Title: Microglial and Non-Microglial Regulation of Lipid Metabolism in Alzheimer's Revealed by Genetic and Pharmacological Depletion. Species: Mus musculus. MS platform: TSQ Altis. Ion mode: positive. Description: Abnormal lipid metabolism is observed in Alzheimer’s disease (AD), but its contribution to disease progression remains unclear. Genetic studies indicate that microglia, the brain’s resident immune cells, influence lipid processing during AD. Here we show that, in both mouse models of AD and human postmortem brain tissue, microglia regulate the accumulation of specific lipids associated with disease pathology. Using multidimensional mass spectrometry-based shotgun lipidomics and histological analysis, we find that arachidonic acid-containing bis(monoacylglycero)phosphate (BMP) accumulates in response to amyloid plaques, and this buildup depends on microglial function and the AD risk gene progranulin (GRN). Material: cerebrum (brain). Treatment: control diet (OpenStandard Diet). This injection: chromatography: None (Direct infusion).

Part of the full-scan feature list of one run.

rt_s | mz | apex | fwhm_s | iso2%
36 | 595.2 | 8.4e4 | 18 | -
36 | 564.9 | 8.1e4 | 7 | -
36 | 641.3 | 6.9e4 | 6 | -
36 | 607.0 | 6.4e4 | 10 | -
37 | 516.7 | 1.4e5 | 4 | -
37 | 620.5 | 8.2e4 | 12 | -
37 | 923.9 | 5.7e4 | 12 | -
37 | 679.0 | 4.8e4 | 5 | -
37 | 546.8 | 4.5e4 | 6 | -
38 | 613.6 | 8.6e4 | 8 | -
38 | 549.6 | 7.0e4 | 10 | -
38 | 989.6 | 3.7e4 | 19 | -
38 | 981.9 | 3.2e4 | 20 | -
39 | 582.3 | 7.0e4 | 11 | -
39 | 542.6 | 6.9e4 | 10 | -
39 | 663.0 | 5.8e4 | 5 | -
39 | 602.8 | 5.0e4 | 7 | -
39 | 883.3 | 3.9e4 | 15 | -
39 | 973.2 | 3.6e4 | 7 | -
39 | 979.8 | 3.3e4 | 8 | -
39 | 928.2 | 3.3e4 | 16 | -
39 | 898.1 | 2.5e4 | 9 | -
40 | 847.6 | 7.4e4 | 24 | -
40 | 666.4 | 5.0e4 | 10 | -
40 | 962.1 | 4.4e4 | 14 | -
40 | 888.2 | 4.3e4 | 7 | -
40 | 967.3 | 3.9e4 | 19 | -
40 | 956.4 | 3.2e4 | 9 | -
41 | 879.5 | 1.2e5 | 4 | -
41 | 575.8 | 7.5e4 | 11 | -
41 | 628.6 | 6.1e4 | 11 | -
41 | 893.3 | 5.3e4 | 8 | -
42 | 572.8 | 6.8e4 | 13 | -
42 | 717.2 | 6.7e4 | 10 | -
42 | 824.2 | 6.2e4 | 9 | -
42 | 730.0 | 5.9e4 | 10 | -
42 | 712.1 | 5.4e4 | 5 | -
42 | 868.0 | 3.0e4 | 10 | -
43 | 542.3 | 1.5e5 | 5 | -
43 | 585.4 | 1.3e5 | 10 | -
43 | 541.7 | 1.2e5 | 6 | -
43 | 584.4 | 9.5e4 | 9 | -
43 | 577.6 | 8.5e4 | 19 | -
43 | 559.9 | 7.8e4 | 21 | -
43 | 570.9 | 7.4e4 | 5 | -
43 | 912.4 | 6.1e4 | 12 | -
43 | 710.1 | 6.0e4 | 5 | -
43 | 665.0 | 5.9e4 | 8 | -
43 | 936.2 | 5.6e4 | 7 | -
43 | 910.4 | 5.6e4 | 6 | -
43 | 564.1 | 5.2e4 | 18 | -
43 | 901.5 | 5.1e4 | 15 | -
43 | 997.4 | 4.1e4 | 10 | -
43 | 592.1 | 3.7e4 | 8 | -
44 | 558.8 | 8.8e4 | 20 | -
44 | 557.2 | 7.6e4 | 21 | -
44 | 526.7 | 7.0e4 | 13 | -
44 | 928.7 | 5.8e4 | 6 | -
44 | 647.6 | 5.6e4 | 6 | -
44 | 876.3 | 5.3e4 | 8 | -
44 | 656.2 | 4.9e4 | 12 | -
44 | 664.2 | 4.6e4 | 8 | -
44 | 996.9 | 4.5e4 | 14 | -
44 | 839.3 | 4.5e4 | 6 | -
44 | 981.3 | 3.5e4 | 12 | -
44 | 982.7 | 3.1e4 | 12 | -
44 | 951.8 | 3.0e4 | 10 | -
44 | 975.6 | 3.0e4 | 13 | -
44 | 950.8 | 2.7e4 | 10 | -
45 | 946.6 | 1.4e5 | 5 | -
45 | 720.4 | 1.0e5 | 11 | -
45 | 521.9 | 8.8e4 | 15 | -
45 | 781.9 | 7.1e4 | 8 | -
45 | 612.7 | 5.5e4 | 15 | -
45 | 564.4 | 5.5e4 | 22 | -
45 | 560.8 | 5.1e4 | 13 | -
45 | 534.4 | 4.9e4 | 6 | -
45 | 719.0 | 4.6e4 | 11 | -
45 | 878.1 | 4.5e4 | 5 | -
45 | 538.9 | 3.9e4 | 14 | -
45 | 921.3 | 2.9e4 | 8 | -
46 | 904.2 | 1.1e5 | 7 | -
46 | 541.0 | 8.6e4 | 16 | -
46 | 998.7 | 8.5e4 | 4 | -
46 | 654.8 | 8.4e4 | 6 | -
46 | 747.2 | 7.1e4 | 11 | -
46 | 588.8 | 5.5e4 | 11 | -
46 | 665.9 | 5.1e4 | 11 | -
46 | 906.3 | 4.9e4 | 8 | -
46 | 938.6 | 4.6e4 | 7 | -
46 | 743.0 | 3.6e4 | 7 | -
46 | 929.2 | 2.9e4 | 14 | -
47 | 885.0 | 9.1e4 | 4 | -
47 | 566.2 | 8.6e4 | 13 | -
47 | 553.2 | 8.3e4 | 10 | -
47 | 567.3 | 8.2e4 | 18 | -
47 | 684.3 | 8.0e4 | 9 | -
47 | 580.8 | 6.0e4 | 16 | -
47 | 533.9 | 5.1e4 | 21 | -
47 | 820.8 | 4.3e4 | 8 | -
47 | 956.6 | 4.1e4 | 7 | -
48 | 743.9 | 1.5e5 | 5 | -
48 | 597.7 | 7.8e4 | 13 | -
48 | 659.3 | 7.5e4 | 10 | -
48 | 565.8 | 7.1e4 | 12 | -
48 | 528.0 | 6.8e4 | 9 | -
48 | 568.0 | 4.0e4 | 4 | -
48 | 958.3 | 3.3e4 | 9 | -
48 | 991.3 | 3.0e4 | 8 | -
48 | 894.9 | 2.7e4 | 11 | -
49 | 589.9 | 7.1e4 | 8 | -
49 | 554.9 | 5.4e4 | 8 | -
49 | 619.8 | 4.6e4 | 10 | -
49 | 978.3 | 2.8e4 | 19 | -
49 | 851.0 | 2.6e4 | 7 | -
50 | 586.7 | 1.6e5 | 6 | -
50 | 686.0 | 1.3e5 | 5 | -
50 | 511.8 | 8.9e4 | 7 | -
50 | 717.6 | 7.9e4 | 19 | -
50 | 642.9 | 6.5e4 | 11 | -
50 | 601.9 | 6.4e4 | 19 | -
50 | 579.0 | 5.5e4 | 12 | -
50 | 960.8 | 3.9e4 | 7 | -
50 | 979.5 | 3.4e4 | 10 | -
50 | 863.9 | 3.2e4 | 9 | -
51 | 896.6 | 1.3e5 | 7 | -
51 | 546.8 | 6.8e4 | 12 | -
51 | 535.9 | 6.0e4 | 8 | -
51 | 544.9 | 5.8e4 | 16 | -
51 | 530.9 | 5.6e4 | 10 | -
51 | 506.4 | 5.1e4 | 11 | -
51 | 691.8 | 4.8e4 | 9 | -
51 | 933.6 | 4.7e4 | 5 | -
51 | 582.7 | 4.1e4 | 5 | -
51 | 831.3 | 4.0e4 | 9 | -
52 | 870.6 | 1.4e5 | 4 | -
52 | 516.4 | 1.1e5 | 6 | -
52 | 577.1 | 4.8e4 | 8 | -
52 | 876.8 | 4.2e4 | 4 | -
52 | 951.3 | 2.7e4 | 8 | -
53 | 704.5 | 1.5e5 | 5 | -
53 | 705.4 | 1.1e5 | 3 | -
53 | 848.2 | 6.3e4 | 10 | -
53 | 719.8 | 5.1e4 | 9 | -
53 | 910.0 | 3.3e4 | 6 | -
53 | 819.0 | 3.3e4 | 7 | -
53 | 908.9 | 3.2e4 | 10 | -
53 | 538.1 | 2.8e4 | 8 | -
54 | 596.9 | 7.8e4 | 6 | -
54 | 687.9 | 6.7e4 | 6 | -
54 | 843.2 | 4.9e4 | 8 | -
54 | 976.1 | 4.6e4 | 6 | -
54 | 975.1 | 4.3e4 | 7 | -
54 | 652.1 | 3.0e4 | 8 | -
55 | 919.7 | 1.2e5 | 4 | -
55 | 585.7 | 8.1e4 | 5 | -
55 | 581.7 | 5.8e4 | 6 | -
55 | 513.8 | 4.8e4 | 11 | -
55 | 588.6 | 4.1e4 | 7 | -
55 | 593.9 | 2.7e4 | 6 | -
55 | 654.0 | 1.5e4 | 5 | -
56 | 628.0 | 1.6e5 | 8 | -
56 | 805.1 | 5.2e4 | 7 | -
56 | 582.4 | 3.9e4 | 8 | -
57 | 944.5 | 9.1e4 | 4 | -
58 | 927.2 | 2.4e4 | 6 | -
59 | 602.7 | 4.6e4 | 5 | -
303 | 624.9 | 1.5e5 | 248 | -
303 | 877.0 | 1.5e5 | 248 | -
303 | 636.1 | 1.3e5 | 250 | -
303 | 663.8 | 1.1e5 | 244 | -
304 | 619.7 | 1.1e5 | 245 | -
305 | 892.1 | 1.2e5 | 245 | -
305 | 933.2 | 1.6e5 | 5 | -
306 | 655.0 | 1.6e5 | 9 | -
309 | 666.6 | 1.6e5 | 250 | -
309 | 609.9 | 1.5e5 | 253 | -
311 | 625.8 | 1.4e5 | 8 | -
312 | 903.1 | 1.6e5 | 7 | -
313 | 608.4 | 1.6e5 | 272 | -
313 | 643.9 | 1.3e5 | 9 | -
313 | 946.3 | 1.5e5 | 6 | -
319 | 978.5 | 1.5e5 | 4 | -
320 | 932.3 | 1.6e5 | 16 | -
320 | 636.1 | 1.5e5 | 7 | -
320 | 981.3 | 1.4e5 | 10 | -
321 | 610.0 | 1.6e5 | 11 | -
322 | 922.2 | 1.6e5 | 8 | -
328 | 642.9 | 1.6e5 | 22 | -
328 | 957.2 | 1.6e5 | 12 | -
329 | 955.4 | 1.5e5 | 8 | -
333 | 639.1 | 1.5e5 | 6 | -
337 | 664.3 | 1.4e5 | 9 | -
340 | 649.8 | 1.4e5 | 10 | -
340 | 608.2 | 1.4e5 | 17 | -
341 | 642.1 | 1.5e5 | 19 | -
341 | 990.2 | 1.5e5 | 5 | -
342 | 656.7 | 1.6e5 | 8 | -
345 | 665.7 | 1.4e5 | 7 | -
345 | 636.7 | 1.2e5 | 6 | -
348 | 960.1 | 1.6e5 | 17 | -
349 | 975.2 | 1.3e5 | 7 | -
351 | 934.4 | 1.6e5 | 4 | -
354 | 612.8 | 1.5e5 | 4 | -
358 | 636.0 | 1.5e5 | 14 | -
363 | 996.4 | 1.6e5 | 10 | -
363 | 995.3 | 1.5e5 | 8 | -
363 | 876.0 | 1.5e5 | 5 | -
364 | 643.9 | 1.2e5 | 9 | -
365 | 642.2 | 1.4e5 | 4 | -
366 | 879.0 | 1.6e5 | 10 | -
366 | 637.9 | 1.6e5 | 13 | -
368 | 650.2 | 1.2e5 | 6 | -
370 | 940.0 | 1.6e5 | 7 | -
373 | 888.0 | 1.5e5 | 6 | -
373 | 608.7 | 1.3e5 | 6 | -
373 | 655.8 | 1.3e5 | 10 | -
382 | 621.7 | 1.6e5 | 7 | -
385 | 720.0 | 1.6e5 | 7 | -
385 | 608.7 | 1.6e5 | 16 | -
399 | 927.0 | 1.4e5 | 8 | -
400 | 686.1 | 1.5e5 | 6 | -
402 | 893.3 | 1.4e5 | 4 | -
404 | 958.1 | 1.5e5 | 8 | -
406 | 608.6 | 1.5e5 | 6 | -
407 | 610.6 | 1.6e5 | 20 | -
410 | 937.3 | 1.3e5 | 4 | -
411 | 911.1 | 1.4e5 | 5 | -
